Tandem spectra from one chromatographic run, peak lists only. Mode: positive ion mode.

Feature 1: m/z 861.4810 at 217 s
abundant: 408.228 / 422.236 / 428.222 / 444.216 / 859.484 | less abundant: 244.169 / 372.202 / 388.219 / 404.221 / 407.228 / 438.230 / 444.159 / 445.234 / 861.474

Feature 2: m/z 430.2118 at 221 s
abundant: 154.072 / 155.057 / 155.082 / 186.041 / 191.118 / 198.134 / 266.092 / 294.164 / 330.212 / 373.206 / 388.653 / 425.678 / 428.187 / 428.224

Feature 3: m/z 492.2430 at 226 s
abundant: 267.088 / 336.125 / 364.222 / 472.317 / 474.227 / 492.237 | less abundant: 144.089 / 188.107 / 236.079 / 362.138 / 473.317 / 490.207 / 490.265 / 490.315

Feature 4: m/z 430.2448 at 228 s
abundant: 428.220 / 430.242 | less abundant: 166.071 / 174.088 / 240.185 / 302.135 / 340.193 / 342.208 / 361.711 / 366.247 / 375.215 / 401.206 / 414.720 / 428.192

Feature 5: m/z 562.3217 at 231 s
abundant: 317.206 / 478.225 / 480.238 / 481.250 / 560.301 / 562.317 | less abundant: 202.119 / 258.145 / 299.194 / 307.182 / 315.191 / 416.283 / 479.225 / 482.233

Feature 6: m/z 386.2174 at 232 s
abundant: 91.868 / 103.051 / 112.019 / 129.067 / 131.087 / 152.055 / 153.057 / 165.001 / 168.047 / 169.047 / 197.139 / 204.088 / 230.961 / 386.212

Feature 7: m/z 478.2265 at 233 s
abundant: 475.231 / 476.212 / 478.223 | less abundant: 105.069 / 138.031 / 181.037 / 187.996 / 190.031 / 201.127 / 280.091 / 282.111 / 291.165 / 404.238 / 460.222

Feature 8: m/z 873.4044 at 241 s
abundant: 369.092 / 387.104 / 450.151 / 451.156 / 452.150 / 468.163 / 470.165 / 471.163 | less abundant: 273.058 / 279.070 / 335.109 / 371.093 / 389.104 / 469.167

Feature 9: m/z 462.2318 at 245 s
abundant: 460.218 / 462.226 | less abundant: 136.079 / 194.064 / 196.064 / 204.084 / 262.091 / 277.144 / 332.133 / 414.211 / 415.213 / 432.214 / 444.215 / 459.193

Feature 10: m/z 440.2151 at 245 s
abundant: 152.054 / 153.064 / 168.046 / 169.055 / 180.045 / 182.065 / 208.080 / 222.092 / 238.091 / 404.228 / 438.228 / 440.209 | less abundant: 179.069 / 198.066

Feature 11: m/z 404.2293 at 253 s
abundant: 119.088 / 152.052 / 161.094 / 166.068 / 194.062 / 204.090 / 222.095 / 232.077 / 273.127 / 356.172 / 356.206 / 388.195 / 388.228 / 404.226

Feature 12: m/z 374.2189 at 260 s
abundant: 149.061 / 334.096 / 374.214 | less abundant: 97.015 / 105.036 / 160.991 / 166.089 / 245.143 / 255.236 / 310.054 / 324.205 / 335.097 / 344.206 / 358.220

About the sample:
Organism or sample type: Cyanobacteria
Instrument: maXis
Preparation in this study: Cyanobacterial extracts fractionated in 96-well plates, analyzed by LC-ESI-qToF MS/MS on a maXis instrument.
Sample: method: LC-ESI-qToF MS/MS, maXis
Title: Cyanobacteria
